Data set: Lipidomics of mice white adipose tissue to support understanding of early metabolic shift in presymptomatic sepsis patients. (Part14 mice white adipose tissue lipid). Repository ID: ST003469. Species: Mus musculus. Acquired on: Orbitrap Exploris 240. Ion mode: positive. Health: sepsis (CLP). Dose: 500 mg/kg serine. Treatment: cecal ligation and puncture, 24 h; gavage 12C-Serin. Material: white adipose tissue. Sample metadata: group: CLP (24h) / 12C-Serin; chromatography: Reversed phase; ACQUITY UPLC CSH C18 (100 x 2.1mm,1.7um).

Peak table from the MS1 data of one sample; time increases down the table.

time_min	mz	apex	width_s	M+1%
8.55	772.585	3.7e5	12	46
8.56	685.560	9.5e5	9	-
8.56	764.520	3.0e5	10	47
8.60	774.542	3.3e5	12	-
8.63	596.169	3.6e5	8	55
8.64	775.547	1.7e5	12	31
8.69	682.541	4.4e5	8	46
8.74	954.154	5.9e5	9	86
8.74	1010.216	2.8e5	7	86
8.74	983.186	2.2e5	7	86
8.74	982.185	2.2e5	8	-
8.74	651.439	2.0e5	9	56
8.75	635.465	3.0e5	8	51
8.76	768.591	8.4e5	12	51
8.76	630.510	6.8e5	9	41
8.77	701.235	3.7e5	15	57
8.80	700.235	6.2e5	15	-
8.93	711.566	4.3e5	10	46
8.95	772.585	2.1e6	11	-
8.95	794.606	7.8e5	10	-
8.96	734.570	3.2e5	7	-
8.96	476.306	2.4e5	3	-
8.96	371.241	2.1e5	5	-
8.98	773.589	9.9e5	12	-
8.98	1162.232	7.6e5	9	-
8.98	681.488	4.0e5	10	-
8.98	258.098	2.6e5	7	-
8.99	1104.171	1.3e6	10	87
8.99	795.610	4.8e5	10	-
8.99	1133.200	2.8e5	4	69
8.99	599.464	2.6e5	12	-
8.99	722.457	2.4e5	6	-
9.00	676.578	2.2e6	9	14
9.00	337.274	1.7e6	7	-
9.00	699.451	1.6e6	9	44
9.00	335.258	1.6e6	7	30
9.00	767.437	5.6e5	10	59
9.00	1108.168	5.3e5	9	-
9.00	714.416	3.9e5	8	-
9.00	766.539	3.0e5	5	-
9.00	711.495	2.5e5	7	-
9.02	597.488	2.0e6	7	41
9.02	594.509	1.1e6	8	33
9.02	706.540	8.6e5	7	51
9.02	1160.233	6.6e5	11	86
9.02	718.578	4.1e5	11	-
9.02	468.389	3.3e5	7	-
9.02	728.468	3.0e5	8	-
9.02	227.448	2.9e5	7	-
9.02	1277.974	2.8e5	7	-
9.02	616.469	2.8e5	8	-
9.02	835.427	2.7e5	6	-
9.02	683.472	2.3e5	7	-
9.02	697.461	2.2e5	7	-
9.03	646.541	1.8e6	8	51
9.03	676.533	1.0e6	7	42
9.03	663.566	8.9e5	8	-
9.03	203.086	8.5e5	8	-
9.03	704.564	5.4e5	8	-
9.03	1163.232	5.0e5	9	53
9.03	798.600	4.3e5	5	-
9.03	596.223	3.3e5	13	-
9.03	236.168	2.6e5	11	-
9.03	361.366	2.4e5	10	-
9.03	744.260	2.3e5	7	-
9.04	684.557	1.0e6	11	52
9.04	338.278	4.6e5	7	-
9.04	673.552	4.3e5	10	-
9.05	1254.981	9.5e5	8	-
9.05	705.468	4.5e5	10	48
9.05	599.494	3.2e5	7	-
9.05	695.440	2.7e5	5	-
9.06	810.601	1.2e6	11	34
9.06	677.455	1.2e6	10	38
9.06	1275.970	2.9e5	5	-
9.06	424.363	2.3e5	12	-
9.06	555.177	1.9e5	10	-
9.07	661.482	2.1e6	10	48
9.07	698.572	5.4e5	10	71
9.07	629.195	3.3e5	19	-
9.07	1100.266	1.9e5	13	-
9.07	804.489	1.8e5	70	-
9.08	1044.203	5.4e5	14	-
9.08	891.211	5.3e5	9	74
9.09	1045.204	7.0e5	13	68
9.09	785.588	1.8e5	3	-
9.10	731.606	1.8e6	11	45
9.10	927.252	6.3e5	9	78
9.10	982.314	3.7e5	8	87
9.10	955.282	2.3e5	7	-
9.10	368.425	1.9e5	74	-
9.11	714.250	2.5e5	7	-
9.11	954.282	2.3e5	9	-
9.11	1101.265	2.2e5	13	76
9.15	214.918	2.0e5	72	-
9.16	744.590	1.7e6	14	50
9.25	750.543	7.5e5	15	48
9.28	379.014	2.2e5	3	-
9.29	546.488	1.3e6	9	-
9.30	532.473	4.5e5	9	41
9.30	756.551	2.7e5	11	59
9.30	616.501	1.7e5	9	-
9.31	518.457	7.5e5	8	-
9.32	674.572	1.2e6	10	49
9.32	490.426	1.1e6	9	33
9.32	473.399	6.0e5	9	37
9.32	547.492	5.1e5	9	-
9.32	594.244	2.9e5	9	49
9.33	688.587	3.9e5	9	53
9.33	611.465	3.3e5	20	-
9.35	770.606	6.2e5	14	47
9.35	519.460	3.2e5	7	-
9.35	635.535	1.9e5	9	-
9.35	1222.849	1.8e5	9	-
9.37	606.510	6.4e5	22	44
9.37	627.438	2.0e5	21	-
9.39	1194.818	7.3e5	9	81
9.39	1215.747	3.8e5	9	87
9.43	521.457	2.0e5	9	36
9.43	598.541	1.8e5	9	-
9.45	556.494	1.3e6	9	37
9.45	577.423	7.3e5	9	36
9.45	584.525	2.6e5	9	-
9.46	561.449	1.4e6	9	35
9.49	834.219	3.5e5	9	80
9.50	700.528	9.1e5	10	46
9.50	708.556	2.0e5	12	-
9.51	615.437	2.0e5	11	-
9.51	1160.233	1.9e5	12	-
9.51	440.358	1.7e5	72	-
9.52	1161.233	2.2e5	11	90
9.53	1105.171	4.1e5	9	109
9.53	1104.170	3.6e5	11	-
9.55	600.468	2.7e5	12	-
9.55	760.465	2.1e5	61	-
9.56	738.603	4.3e5	11	68
9.56	599.465	3.8e5	9	-
9.56	288.922	2.6e5	77	-
9.56	825.275	2.0e5	9	-
9.57	724.588	1.5e6	10	55
9.57	594.509	7.2e5	10	41
9.57	757.622	5.7e5	10	-
9.57	741.194	3.1e5	8	-
9.57	891.210	2.7e5	9	81
9.57	299.062	2.5e5	16	-
9.57	337.274	2.3e5	9	-
9.58	954.282	3.7e5	9	94
9.58	860.327	3.5e5	10	67
9.58	859.306	2.3e5	9	-
9.58	819.179	2.1e5	8	-
9.58	865.266	2.0e5	7	-
9.58	203.081	1.7e5	8	-
9.58	839.209	1.7e5	8	84
9.59	846.311	1.9e6	7	69
9.59	648.556	2.7e5	17	-
9.59	730.537	2.6e5	8	-
9.59	203.086	2.6e5	11	-
9.59	866.266	2.0e5	7	-
9.59	706.474	1.8e5	11	-
9.60	874.342	9.1e5	9	73
9.60	625.480	5.7e5	18	-
9.60	758.624	2.6e5	11	-
9.60	864.266	2.0e5	8	-
9.60	743.194	1.9e5	8	43
9.60	228.105	1.9e5	75	-
9.60	844.537	1.9e5	11	62
9.61	897.185	1.3e6	9	52
9.61	926.252	9.2e5	11	94
9.61	924.217	3.5e5	9	56
9.61	355.070	2.7e5	7	-
9.61	1044.203	2.1e5	15	-
9.61	845.291	2.0e5	8	-
9.61	957.279	1.9e5	10	46
9.61	649.559	1.9e5	10	-
9.62	620.525	1.4e6	15	40
9.62	782.567	7.4e5	12	54
9.62	982.312	5.1e5	10	92
9.62	641.454	4.3e5	12	33
9.62	282.905	2.4e5	71	-
9.62	742.195	2.2e5	10	-
9.63	985.311	2.4e5	10	54
9.63	968.296	1.9e5	8	-
9.63	350.893	1.8e5	71	-
9.64	1001.269	2.5e5	10	81
9.64	801.161	2.0e5	11	-
9.64	615.181	1.7e5	8	-
9.65	690.264	2.5e5	7	-
9.65	626.484	2.2e5	17	-
9.67	1046.203	2.0e5	13	-
9.68	1000.269	2.3e5	10	-
9.70	662.570	1.8e5	31	-
9.71	686.572	6.9e5	8	44
9.72	653.454	1.1e6	14	-
9.72	679.470	6.9e5	9	-
9.72	700.588	3.2e5	9	49
9.73	663.496	1.1e6	10	50
9.74	637.480	1.9e6	13	44
9.74	661.560	4.1e5	13	-
9.74	548.475	3.2e5	9	23
9.75	654.457	4.7e5	14	45
